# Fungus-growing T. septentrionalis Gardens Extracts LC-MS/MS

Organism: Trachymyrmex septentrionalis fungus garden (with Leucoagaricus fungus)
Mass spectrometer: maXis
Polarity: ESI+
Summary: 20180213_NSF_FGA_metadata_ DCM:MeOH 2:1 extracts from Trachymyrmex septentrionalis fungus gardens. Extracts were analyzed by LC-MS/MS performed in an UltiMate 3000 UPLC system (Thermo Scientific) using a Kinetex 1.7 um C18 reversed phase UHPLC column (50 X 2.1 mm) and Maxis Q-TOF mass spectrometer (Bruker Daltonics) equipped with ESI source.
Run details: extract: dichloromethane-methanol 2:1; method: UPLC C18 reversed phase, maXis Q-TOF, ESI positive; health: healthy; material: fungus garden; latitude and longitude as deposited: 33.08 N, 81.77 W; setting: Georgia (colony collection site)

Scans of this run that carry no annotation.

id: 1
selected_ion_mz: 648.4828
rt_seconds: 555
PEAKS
* 378.226:1000
* 286.145:909
* 304.153:510
* 322.161:494
* 406.219:404
* 190.123:387
* 276.158:284
* 176.106:275
* 332.219:209
* 177.092:194
* 226.125:188
* 287.154:185
* 379.227:176
* 245.123:175
* 350.157:162
* 648.477:139
* 191.122:137
* 434.291:135
* 424.221:134
* 188.106:129
* 337.237:128
* 268.131:123
* 462.287:122
* 360.211:122
* 246.118:115
* 199.118:107
* 241.200:102
* 207.137:98

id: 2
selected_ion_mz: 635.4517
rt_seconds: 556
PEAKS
* 633.430:1000
* 635.445:826
* 523.323:284
* 521.315:229
* 522.320:177
* 303.235:151
* 193.125:84
* 525.305:79
* 465.237:78
* 167.996:76
* 285.216:74
* 443.143:71
* 621.469:69
* 410.196:60
* 165.089:58
* 205.131:57
* 332.188:56
* 361.266:53
* 337.277:53
* 405.234:53
* 208.138:52
* 149.111:51
* 194.117:51
* 194.146:48
* 632.576:48
* 170.058:47
* 276.066:47
* 319.238:47

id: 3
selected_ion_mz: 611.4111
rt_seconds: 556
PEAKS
* 611.410:1000
* 221.046:475
* 223.064:192
* 241.073:157
* 309.181:151
* 239.056:142
* 169.047:132
* 179.068:108
* 167.073:95
* 193.050:89
* 608.401:76
* 128.064:73
* 165.052:70
* 222.048:70
* 310.189:69
* 149.068:63
* 336.308:60
* 184.070:58
* 313.134:58
* 119.050:54
* 260.247:54
* 169.079:53
* 196.071:53
* 195.061:50
* 195.087:49
* 253.145:47
* 177.050:46
* 193.140:46

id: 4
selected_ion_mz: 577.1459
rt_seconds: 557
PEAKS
* 410.161:1000
* 187.113:981
* 243.178:448
* 354.101:282
* 411.165:271
* 577.145:184
* 215.180:120
* 188.117:110
* 382.167:109
* 173.133:107
* 165.978:106
* 412.155:97
* 261.133:94
* 167.994:89
* 173.096:83
* 244.180:82
* 355.101:75
* 229.163:71
* 174.139:60
* 201.164:55
* 383.172:48
* 187.151:47
* 356.097:41
* 159.115:40
* 354.187:38
* 575.469:36
* 575.500:31
* 230.160:31

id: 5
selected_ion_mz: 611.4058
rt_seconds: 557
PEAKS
* 611.406:1000
* 239.048:219
* 221.041:161
* 309.184:161
* 179.032:136
* 149.062:132
* 169.049:129
* 241.071:115
* 609.419:103
* 211.063:93
* 151.076:77
* 295.123:75
* 195.036:73
* 223.061:71
* 157.117:68
* 161.058:65
* 304.233:65
* 310.181:59
* 167.018:58
* 141.050:56
* 277.106:56
* 150.066:55
* 195.063:53
* 313.121:53
* 409.008:52
* 191.136:52
* 328.150:52
* 197.072:51

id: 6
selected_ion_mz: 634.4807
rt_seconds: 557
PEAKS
* 521.305:1000
* 523.322:389
* 522.329:312
* 634.481:303
* 170.167:189
* 409.187:186
* 303.148:184
* 559.366:184
* 466.219:179
* 95.087:170
* 286.213:165
* 191.140:155
* 300.234:150
* 159.122:148
* 195.124:143
* 218.150:139
* 132.101:138
* 464.796:136
* 123.127:133
* 173.083:131
* 512.981:131
* 187.118:117
* 215.185:117
* 373.840:115
* 402.186:115
* 466.256:114
* 352.244:112
* 598.466:110

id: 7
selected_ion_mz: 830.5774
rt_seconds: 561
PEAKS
* 830.577:1000
* 334.167:193
* 770.552:175
* 828.553:153
* 771.551:102
* 306.168:95
* 295.112:92
* 828.600:91
* 277.105:83
* 827.627:73
* 316.148:61
* 307.187:61
* 341.231:50
* 375.194:48
* 182.114:47
* 658.441:47
* 254.102:46
* 332.164:42
* 658.478:39
* 529.372:38
* 598.403:38
* 710.529:38
* 236.035:37
* 403.255:37
* 720.452:36
* 227.077:34
* 306.212:34
* 203.125:34

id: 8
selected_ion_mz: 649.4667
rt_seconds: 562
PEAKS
* 649.461:1000
* 647.451:290
* 537.340:175
* 213.077:135
* 538.357:86
* 406.226:64
* 535.332:59
* 286.146:59
* 589.457:58
* 246.125:54
* 245.123:40
* 211.063:38
* 294.133:37
* 423.204:35
* 322.172:34
* 277.166:32
* 215.165:31
* 323.170:31
* 240.142:31
* 176.109:30
* 589.499:30
* 536.318:29
* 305.162:28
* 236.117:28
* 311.211:28
* 185.080:28
* 276.162:27
* 288.142:27

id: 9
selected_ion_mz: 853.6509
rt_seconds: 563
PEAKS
* 334.167:1000
* 352.175:612
* 316.155:309
* 117.089:275
* 575.515:260
* 853.647:245
* 509.992:227
* 236.043:225
* 267.004:210
* 752.559:191
* 356.171:187
* 373.144:174
* 221.078:167
* 288.162:167
* 335.165:163
* 283.246:155
* 375.178:155
* 351.169:152
* 419.277:150
* 320.138:148
* 454.271:142
* 506.048:142
* 689.247:142
* 349.249:141
* 242.153:137
* 179.107:135
* 107.051:133
* 336.173:133

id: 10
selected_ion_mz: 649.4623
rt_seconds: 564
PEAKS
* 649.461:1000
* 647.447:428
* 213.076:303
* 537.335:182
* 294.136:135
* 423.198:107
* 286.151:89
* 589.453:88
* 477.331:73
* 538.344:54
* 477.308:51
* 167.069:50
* 536.326:50
* 535.317:49
* 295.136:43
* 235.131:43
* 276.119:42
* 195.061:42
* 365.202:40
* 475.313:39
* 426.227:36
* 590.438:34
* 425.236:34
* 190.119:32
* 211.045:31
* 397.195:30
* 202.125:30
* 478.314:29

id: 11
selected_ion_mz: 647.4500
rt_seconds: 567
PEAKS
* 647.447:1000
* 211.060:409
* 587.427:194
* 535.322:128
* 475.293:105
* 193.053:98
* 588.432:92
* 537.331:77
* 476.308:70
* 213.078:65
* 535.269:57
* 363.175:54
* 474.295:52
* 423.208:50
* 222.155:45
* 424.199:40
* 536.330:38
* 229.071:37
* 434.290:35
* 447.292:34
* 325.189:33
* 588.504:32
* 175.134:31
* 209.104:31
* 222.182:31
* 167.103:30
* 644.484:30
* 119.091:30

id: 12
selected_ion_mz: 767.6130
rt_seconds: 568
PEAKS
* 308.146:1000
* 262.141:296
* 309.148:271
* 184.069:253
* 470.348:241
* 217.105:222
* 280.157:209
* 195.000:193
* 364.138:176
* 720.507:173
* 707.635:170
* 719.540:164
* 290.142:162
* 183.030:159
* 308.845:156
* 169.997:152
* 116.109:151
* 321.100:149
* 328.148:148
* 189.125:145
* 215.163:141
* 110.059:134
* 440.004:130
* 493.330:130
* 306.154:129
* 339.287:127
* 263.165:126
* 596.298:126

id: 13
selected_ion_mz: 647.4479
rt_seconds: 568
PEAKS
* 647.450:1000
* 587.439:265
* 535.332:242
* 211.062:232
* 213.075:205
* 588.433:124
* 139.073:95
* 536.325:84
* 476.308:84
* 177.087:83
* 405.189:80
* 179.107:70
* 424.210:70
* 322.165:68
* 475.292:68
* 311.076:68
* 363.172:63
* 537.350:62
* 167.064:60
* 392.388:59
* 474.304:57
* 122.061:53
* 215.053:53
* 434.322:53
* 131.926:52
* 190.122:51
* 538.344:50
* 423.211:49

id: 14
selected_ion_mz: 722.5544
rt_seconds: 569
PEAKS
* 308.149:1000
* 251.091:366
* 262.144:227
* 453.223:174
* 309.153:164
* 234.147:161
* 290.136:140
* 263.149:133
* 244.134:124
* 719.514:97
* 280.161:82
* 720.536:82
* 340.213:77
* 291.123:73
* 594.363:70
* 327.081:68
* 205.088:67
* 578.528:65
* 579.353:64
* 595.387:64
* 272.137:63
* 216.140:61
* 288.121:59
* 245.138:59
* 281.158:59
* 121.098:50
* 306.124:48
* 131.084:46

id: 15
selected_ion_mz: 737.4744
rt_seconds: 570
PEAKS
* 737.475:1000
* 308.153:65
* 599.498:53
* 575.429:50
* 241.193:39
* 368.391:38
* 735.491:36
* 220.203:35
* 164.008:34
* 409.305:34
* 255.209:29
* 576.440:25
* 280.155:24
* 309.165:24
* 204.131:24
* 221.202:24
* 252.133:24
* 175.143:23
* 177.091:21
* 634.265:21
* 713.187:21
* 244.137:21
* 174.130:20
* 434.317:20
* 463.318:19
* 211.054:19
* 310.155:19
* 734.424:19

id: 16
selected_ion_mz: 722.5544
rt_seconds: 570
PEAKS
* 308.150:1000
* 290.141:558
* 262.146:405
* 234.149:403
* 594.381:298
* 327.075:284
* 720.526:263
* 291.139:229
* 308.191:222
* 453.218:216
* 309.154:210
* 251.089:196
* 719.508:196
* 218.154:191
* 280.155:187
* 593.385:185
* 244.128:182
* 263.126:181
* 217.123:178
* 235.141:159
* 216.141:153
* 272.129:146
* 438.286:136
* 174.128:132
* 580.368:131
* 326.158:123
* 288.123:120
* 306.133:115

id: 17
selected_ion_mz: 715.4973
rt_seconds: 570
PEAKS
* 173.132:1000
* 573.482:809
* 575.488:405
* 593.365:350
* 574.482:296
* 327.240:269
* 137.131:216
* 174.134:187
* 337.269:171
* 345.181:160
* 237.224:156
* 329.240:146
* 576.507:139
* 109.101:133
* 119.857:132
* 245.221:131
* 173.163:111
* 657.495:109
* 176.144:107
* 195.005:107
* 328.237:107
* 121.100:103
* 453.214:103
* 317.193:96
* 137.100:95
* 193.148:95
* 300.154:93
* 460.342:89

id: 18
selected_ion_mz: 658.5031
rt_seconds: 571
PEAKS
* 658.498:1000
* 656.482:561
* 546.374:339
* 544.363:287
* 547.383:113
* 432.238:101
* 545.361:69
* 434.255:64
* 225.081:61
* 388.247:51
* 435.260:40
* 295.193:37
* 416.234:34
* 98.094:33
* 549.355:31
* 390.263:30
* 177.123:29
* 169.098:28
* 202.100:28
* 173.085:28
* 500.369:27
* 197.086:26
* 273.190:25
* 226.891:25
* 265.124:24
* 501.376:24
* 328.846:22
* 656.652:22

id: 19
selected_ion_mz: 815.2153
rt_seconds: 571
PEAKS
* 355.070:1000
* 299.057:423
* 239.094:245
* 167.053:226
* 221.085:218
* 281.051:204
* 184.071:203
* 599.493:166
* 341.020:145
* 360.022:144
* 415.041:142
* 225.188:135
* 649.434:127
* 241.093:122
* 281.104:115
* 418.260:115
* 267.007:114
* 285.004:112
* 419.006:111
* 163.152:108
* 269.993:106
* 275.059:106
* 285.980:105
* 320.275:105
* 581.430:104
* 421.266:103
* 250.147:100
* 282.059:100

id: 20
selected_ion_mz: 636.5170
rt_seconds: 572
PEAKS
* 264.124:1000
* 262.107:541
* 190.123:378
* 192.137:302
* 220.101:297
* 236.130:235
* 263.115:176
* 163.109:173
* 579.360:171
* 218.117:166
* 225.075:143
* 150.095:128
* 453.225:104
* 188.107:89
* 193.151:86
* 254.144:81
* 265.137:71
* 106.861:64
* 327.083:64
* 251.054:63
* 454.220:63
* 599.468:63
* 246.111:61
* 216.099:60
* 221.098:60
* 206.118:59
* 280.119:58
* 147.110:57

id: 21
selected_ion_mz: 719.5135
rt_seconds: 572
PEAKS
* 593.374:1000
* 327.079:899
* 579.356:554
* 173.132:508
* 719.510:501
* 308.146:453
* 594.385:386
* 346.192:366
* 453.222:347
* 454.221:248
* 264.124:231
* 110.099:222
* 717.486:215
* 174.151:202
* 317.185:189
* 574.863:189
* 272.183:169
* 431.251:165
* 715.540:160
* 185.129:158
* 257.223:158
* 273.175:151
* 580.355:151
* 262.107:150
* 658.510:150
* 164.012:145
* 227.145:145
* 242.118:143

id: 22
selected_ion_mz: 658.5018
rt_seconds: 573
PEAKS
* 658.501:1000
* 656.487:296
* 546.378:276
* 544.360:134
* 547.380:113
* 434.255:80
* 545.368:42
* 432.233:34
* 435.258:29
* 226.079:20
* 433.246:17
* 322.131:16
* 371.264:14
* 184.070:13
* 320.115:13
* 549.405:13
* 269.199:12
* 546.648:12
* 319.226:12
* 177.096:11
* 549.326:11
* 435.342:11
* 260.131:11
* 265.134:10
* 428.766:10
* 145.065:10
* 547.294:10
* 282.291:10

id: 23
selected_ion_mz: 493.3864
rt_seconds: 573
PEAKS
* 493.388:1000
* 381.259:897
* 269.137:266
* 382.268:232
* 270.137:116
* 219.198:82
* 318.789:78
* 408.795:61
* 383.270:56
* 169.068:52
* 290.798:51
* 199.972:49
* 363.782:46
* 359.798:43
* 327.151:41
* 149.134:40
* 179.137:40
* 316.797:38
* 223.134:36
* 426.795:36
* 204.862:35
* 336.804:35
* 227.219:34
* 233.180:31
* 326.108:31
* 381.816:31
* 105.066:30
* 165.983:29

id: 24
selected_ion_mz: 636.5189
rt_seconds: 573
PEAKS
* 264.122:1000
* 192.138:297
* 190.125:296
* 236.125:199
* 218.117:196
* 265.125:170
* 220.099:159
* 453.219:123
* 282.130:119
* 163.111:114
* 262.107:114
* 150.090:99
* 107.050:74
* 327.073:58
* 193.136:54
* 165.123:50
* 328.092:47
* 225.075:35
* 219.123:34
* 243.206:34
* 343.219:33
* 579.353:32
* 314.197:31
* 268.234:30
* 377.198:29
* 633.514:29
* 237.110:28
* 191.126:28

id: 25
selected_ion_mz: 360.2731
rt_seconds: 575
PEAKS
* 360.274:1000
* 162.882:84
* 262.041:81
* 172.075:73
* 246.134:63
* 238.884:63
* 120.079:62
* 358.113:62
* 163.041:56
* 276.752:48
* 353.169:32

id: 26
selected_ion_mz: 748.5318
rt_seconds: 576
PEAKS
* 748.534:1000
* 688.513:700
* 301.213:361
* 689.500:209
* 210.075:167
* 746.541:157
* 420.271:147
* 576.389:131
* 667.538:131
* 324.298:129
* 462.308:128
* 301.272:126
* 200.086:125
* 259.110:125
* 228.087:120
* 578.498:116
* 666.525:114
* 745.549:113
* 173.127:111
* 340.208:106
* 293.211:101
* 401.234:101
* 686.517:97
* 629.499:94
* 688.629:94
* 454.819:93
* 582.388:93
* 413.268:92

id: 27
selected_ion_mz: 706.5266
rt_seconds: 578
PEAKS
* 706.527:1000
* 594.405:260
* 550.416:215
* 316.181:145
* 549.401:123
* 595.410:110
* 177.086:110
* 448.334:109
* 198.125:102
* 411.372:93
* 189.135:90
* 704.966:90
* 324.302:89
* 383.346:83
* 438.282:78
* 453.224:78
* 201.173:75
* 551.412:72
* 494.329:71
* 422.300:70
* 255.120:69
* 444.309:69
* 369.227:68
* 634.165:67
* 336.223:67
* 237.106:66
* 434.309:66
* 536.291:64

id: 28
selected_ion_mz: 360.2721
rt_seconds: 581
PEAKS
* 360.273:1000
* 207.116:78
* 358.340:67
* 105.070:64
* 149.030:52

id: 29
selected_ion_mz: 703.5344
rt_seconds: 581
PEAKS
* 177.088:1000
* 265.176:449
* 337.229:239
* 193.121:225
* 575.388:112
* 178.085:101
* 306.135:97
* 179.087:93
* 355.073:92
* 497.376:88
* 497.335:86
* 391.286:80
* 266.166:78
* 123.114:77
* 286.027:77
* 353.255:75
* 338.245:72
* 390.042:72
* 657.596:72
* 425.310:68
* 575.524:67
* 243.101:65
* 264.124:65
* 357.073:65
* 562.485:65
* 681.993:65
* 285.016:64
* 440.268:64

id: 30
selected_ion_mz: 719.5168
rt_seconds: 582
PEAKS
* 719.519:1000
* 579.355:388
* 453.224:382
* 716.508:377
* 549.317:350
* 575.506:300
* 593.383:287
* 550.320:270
* 327.076:252
* 196.100:214
* 280.053:210
* 173.078:203
* 135.109:201
* 426.350:184
* 115.964:172
* 306.287:168
* 717.497:166
* 480.240:162
* 165.160:157
* 594.372:157
* 507.081:155
* 658.547:153
* 304.055:151
* 523.094:151
* 173.138:143
* 106.074:141
* 469.336:141
* 625.248:141

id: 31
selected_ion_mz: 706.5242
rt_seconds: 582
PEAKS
* 706.514:1000
* 177.091:541
* 265.176:381
* 438.277:336
* 337.228:237
* 703.525:221
* 498.385:213
* 595.397:213
* 551.414:202
* 177.128:191
* 381.327:189
* 363.223:186
* 334.198:184
* 360.070:178
* 453.214:178
* 594.404:178
* 595.456:175
* 200.151:173
* 147.064:171
* 492.356:167
* 242.115:165
* 548.381:164
* 429.350:158
* 311.037:156
* 218.121:151
* 265.147:151
* 307.839:151
* 426.352:151

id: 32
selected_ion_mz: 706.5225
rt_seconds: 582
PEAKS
* 706.527:1000
* 380.203:196
* 482.279:194
* 595.402:191
* 344.185:178
* 594.407:174
* 550.401:166
* 353.285:130
* 492.312:122
* 216.135:121
* 229.123:116
* 337.226:116
* 349.120:113
* 464.267:100
* 475.332:95
* 177.090:94
* 331.198:92
* 316.197:89
* 502.250:88
* 311.207:87
* 184.061:82
* 437.275:81
* 607.549:81
* 260.130:78
* 438.304:78
* 320.176:77
* 323.277:75
* 507.352:75

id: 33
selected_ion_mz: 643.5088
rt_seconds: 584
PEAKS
* 177.089:1000
* 193.119:850
* 337.234:515
* 497.380:323
* 338.236:123
* 178.095:96
* 209.151:96
* 353.264:74
* 351.249:71
* 194.123:57
* 96.061:56
* 251.164:55
* 498.393:53
* 618.850:44
* 175.110:44
* 183.112:42
* 336.976:41
* 490.145:40
* 179.095:39
* 371.283:38
* 641.919:38
* 454.211:37
* 627.483:37
* 312.310:35
* 400.314:35
* 354.282:34
* 260.260:33
* 482.396:32

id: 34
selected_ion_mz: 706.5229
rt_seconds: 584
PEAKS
* 706.523:1000
* 492.320:212
* 703.508:208
* 594.396:195
* 356.059:136
* 237.035:135
* 704.504:127
* 551.411:124
* 208.129:120
* 408.201:116
* 437.322:116
* 595.375:116
* 643.496:114
* 550.400:109
* 241.206:108
* 125.129:107
* 579.963:107
* 290.205:106
* 172.127:104
* 216.143:103
* 596.418:103
* 520.347:100
* 266.999:97
* 437.293:94
* 669.512:94
* 224.062:93
* 229.094:93
* 494.362:92

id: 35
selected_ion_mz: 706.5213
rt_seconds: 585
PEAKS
* 706.523:1000
* 594.396:298
* 550.392:256
* 482.244:242
* 288.131:229
* 192.143:172
* 323.287:160
* 703.428:160
* 281.211:155
* 179.103:137
* 360.248:134
* 363.200:134
* 439.193:134
* 605.474:134
* 179.176:129
* 437.271:129
* 239.105:127
* 307.175:125
* 183.147:124
* 184.096:124
* 438.294:121
* 475.306:120
* 362.193:118
* 157.125:117
* 453.240:117
* 540.002:113
* 224.058:112
* 226.135:112

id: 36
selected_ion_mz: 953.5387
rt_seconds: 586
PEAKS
* 619.293:1000
* 563.223:875
* 731.415:539
* 675.346:498
* 620.290:338
* 415.177:331
* 163.115:255
* 676.367:250
* 471.243:214
* 732.413:197
* 564.224:171
* 729.283:137
* 164.139:124
* 513.249:119
* 527.309:117
* 675.399:116
* 416.180:99
* 677.358:85
* 472.233:84
* 785.335:81
* 379.195:80
* 900.597:80
* 621.293:78
* 711.290:78
* 565.232:72
* 231.100:70
* 693.465:65
* 371.180:61

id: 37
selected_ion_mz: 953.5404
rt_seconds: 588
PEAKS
* 563.229:1000
* 675.356:685
* 619.289:604
* 731.399:407
* 731.424:398
* 732.415:316
* 163.113:314
* 564.227:279
* 676.357:261
* 620.290:221
* 471.239:146
* 107.047:122
* 205.128:109
* 415.178:105
* 171.116:96
* 367.119:92
* 734.425:88
* 416.185:87
* 563.150:84
* 677.364:77
* 367.167:76
* 730.266:70
* 729.287:69
* 733.436:69
* 514.254:67
* 201.092:63
* 570.264:63
* 712.281:63

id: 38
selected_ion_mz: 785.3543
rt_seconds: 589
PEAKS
* 563.226:1000
* 184.077:684
* 415.174:595
* 107.047:451
* 564.235:450
* 163.113:382
* 619.299:356
* 219.171:274
* 620.293:196
* 393.273:177
* 149.058:176
* 415.209:159
* 736.605:134
* 391.292:130
* 711.266:123
* 347.245:121
* 624.488:118
* 150.060:114
* 308.374:109
* 190.132:103
* 160.086:102
* 247.094:102
* 311.117:102
* 351.141:102
* 767.321:100
* 121.063:98
* 131.043:87
* 156.076:87

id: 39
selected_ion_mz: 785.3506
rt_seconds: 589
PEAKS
* 184.076:1000
* 563.231:881
* 415.176:440
* 163.109:380
* 107.050:348
* 219.173:334
* 619.291:322
* 457.194:188
* 288.233:181
* 98.971:176
* 455.215:176
* 564.222:172
* 712.294:160
* 347.160:153
* 185.076:146
* 149.063:144
* 393.233:133
* 204.141:128
* 554.339:128
* 698.491:128
* 219.107:124
* 619.451:123
* 711.289:121
* 391.257:119
* 683.491:119
* 671.984:117
* 312.107:115
* 638.426:115

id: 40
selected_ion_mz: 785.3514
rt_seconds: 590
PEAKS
* 184.072:1000
* 563.226:633
* 107.049:272
* 355.063:217
* 564.228:189
* 161.061:146
* 619.284:146
* 200.019:135
* 205.120:126
* 171.059:111
* 303.260:101
* 108.044:96
* 185.077:96
* 189.089:96
* 378.330:96
* 119.049:95
* 173.108:95
* 159.079:94
* 397.152:94
* 782.177:90
* 149.065:87
* 741.014:83
* 565.230:80
* 669.440:80
* 463.312:79
* 219.103:78
* 546.376:78
* 680.570:78

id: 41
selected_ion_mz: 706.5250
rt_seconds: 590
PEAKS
* 706.523:1000
* 594.404:397
* 418.265:230
* 408.210:169
* 482.260:166
* 362.197:150
* 483.283:149
* 146.106:129
* 139.071:117
* 261.126:117
* 550.407:113
* 218.127:110
* 223.072:109
* 492.358:107
* 177.083:103
* 211.094:101
* 490.174:98
* 285.143:96
* 575.389:95
* 305.120:91
* 306.135:91
* 704.470:91
* 151.148:89
* 186.129:88
* 135.077:85
* 152.953:82
* 295.169:82
* 281.128:79

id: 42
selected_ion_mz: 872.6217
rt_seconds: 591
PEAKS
* 872.621:1000
* 362.159:173
* 870.619:164
* 760.495:118
* 420.191:110
* 812.592:109
* 364.098:107
* 151.029:95
* 191.094:95
* 669.430:95
* 700.491:88
* 158.964:87
* 436.233:87
* 360.153:86
* 288.151:85
* 352.206:82
* 286.142:80
* 757.483:77
* 813.607:70
* 363.176:69
* 810.581:69
* 748.513:66
* 219.119:63
* 813.561:63
* 532.316:62
* 548.421:62
* 613.364:62
* 816.615:62

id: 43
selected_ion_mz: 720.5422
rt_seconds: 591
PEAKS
* 720.549:1000
* 608.415:423
* 452.294:420
* 234.149:413
* 565.435:277
* 593.378:263
* 564.429:259
* 576.519:236
* 327.070:233
* 173.075:182
* 181.129:180
* 467.234:176
* 623.074:166
* 453.251:157
* 581.373:157
* 115.967:153
* 149.153:146
* 263.152:145
* 522.418:143
* 579.367:141
* 328.046:136
* 496.303:136
* 260.123:134
* 594.397:134
* 505.412:130
* 208.131:129
* 219.230:127
* 328.086:127

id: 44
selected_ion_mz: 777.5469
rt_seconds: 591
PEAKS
* 777.554:1000
* 285.093:402
* 775.528:322
* 267.086:276
* 719.515:237
* 221.077:162
* 268.093:148
* 237.074:113
* 717.542:105
* 579.362:103
* 239.090:102
* 265.070:102
* 521.346:102
* 356.075:96
* 718.531:95
* 295.160:93
* 184.079:92
* 261.109:85
* 266.061:85
* 665.406:82
* 593.351:81
* 184.061:76
* 283.067:75
* 391.273:71
* 223.067:69
* 302.081:68
* 521.411:64
* 633.593:64

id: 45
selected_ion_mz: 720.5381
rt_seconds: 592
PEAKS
* 720.536:1000
* 608.415:449
* 327.077:192
* 452.297:163
* 564.423:139
* 609.438:135
* 436.268:135
* 320.152:131
* 548.384:113
* 467.243:100
* 453.225:97
* 610.417:89
* 280.154:88
* 97.067:86
* 324.153:86
* 496.289:85
* 550.321:83
* 579.354:82
* 453.148:79
* 346.278:78
* 573.404:71
* 325.144:70
* 156.140:69
* 135.116:68
* 268.105:68
* 189.157:66
* 215.055:65
* 606.456:65

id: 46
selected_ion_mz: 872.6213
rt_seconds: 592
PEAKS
* 872.622:1000
* 870.610:90
* 139.043:62
* 288.159:61
* 167.988:58
* 147.118:57
* 362.147:56
* 420.203:55
* 95.084:52
* 335.212:48
* 479.371:48
* 528.315:48
* 354.894:46
* 206.135:45
* 586.331:45
* 813.597:45
* 700.458:43
* 249.176:40
* 532.318:40
* 756.524:40
* 816.554:40
* 275.129:39
* 317.155:39
* 709.689:38
* 229.927:37
* 290.177:37
* 360.106:37
* 458.170:37

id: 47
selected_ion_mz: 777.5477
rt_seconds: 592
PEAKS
* 777.550:1000
* 775.546:699
* 267.084:468
* 265.073:268
* 719.512:236
* 285.099:217
* 594.384:190
* 221.087:176
* 279.128:175
* 219.075:171
* 392.284:168
* 250.079:163
* 286.102:156
* 166.113:147
* 579.344:137
* 268.087:125
* 406.217:120
* 184.063:110
* 720.526:109
* 521.413:108
* 717.537:106
* 359.184:105
* 426.002:102
* 715.511:100
* 665.425:98
* 412.259:95
* 535.302:93
* 195.099:91

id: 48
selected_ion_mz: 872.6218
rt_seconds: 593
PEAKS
* 872.627:1000
* 870.593:84
* 700.478:52
* 813.609:46
* 334.163:37
* 812.574:35
* 363.193:34
* 238.043:33
* 535.351:33
* 692.925:33
* 162.104:33
* 272.164:31
* 217.105:31
* 700.526:31
* 305.112:30
* 787.637:30
* 271.166:29
* 270.159:29
* 306.174:27
* 812.634:27
* 255.166:27
* 365.140:27
* 681.272:27
* 290.177:26
* 317.171:26
* 870.526:26
* 240.127:26
* 278.151:25

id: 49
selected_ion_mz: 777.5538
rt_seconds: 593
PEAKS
* 777.552:1000
* 775.527:296
* 249.078:148
* 267.084:136
* 717.558:131
* 664.416:129
* 719.506:114
* 281.046:105
* 717.520:104
* 391.252:101
* 605.405:94
* 392.270:92
* 603.371:92
* 184.075:90
* 177.091:85
* 131.048:82
* 665.423:80
* 606.401:77
* 775.635:77
* 221.080:75
* 227.116:68
* 252.065:68
* 496.381:68
* 453.216:68
* 575.520:68
* 342.171:67
* 593.378:67
* 268.090:66

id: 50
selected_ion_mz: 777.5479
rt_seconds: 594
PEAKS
* 777.543:1000
* 267.084:767
* 775.533:476
* 720.522:427
* 665.416:227
* 249.070:203
* 221.083:191
* 391.260:168
* 285.099:163
* 552.288:160
* 605.393:157
* 719.497:144
* 772.490:129
* 221.127:118
* 655.249:102
* 719.536:91
* 312.156:90
* 193.081:88
* 597.489:88
* 184.076:87
* 265.064:87
* 248.072:82
* 579.341:82
* 606.405:82
* 715.546:82
* 341.163:81
* 476.301:81
* 563.375:81

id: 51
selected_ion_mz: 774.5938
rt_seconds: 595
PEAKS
* 511.358:1000
* 774.590:873
* 219.176:618
* 512.363:410
* 555.423:369
* 223.099:202
* 220.181:197
* 203.144:161
* 267.089:161
* 163.116:159
* 265.075:143
* 305.169:139
* 268.094:134
* 513.360:131
* 556.420:131
* 293.176:129
* 771.560:128
* 121.063:126
* 455.288:126
* 718.536:123
* 514.368:121
* 719.498:111
* 661.483:107
* 558.478:105
* 134.108:103
* 322.205:102
* 603.383:101
* 399.239:97
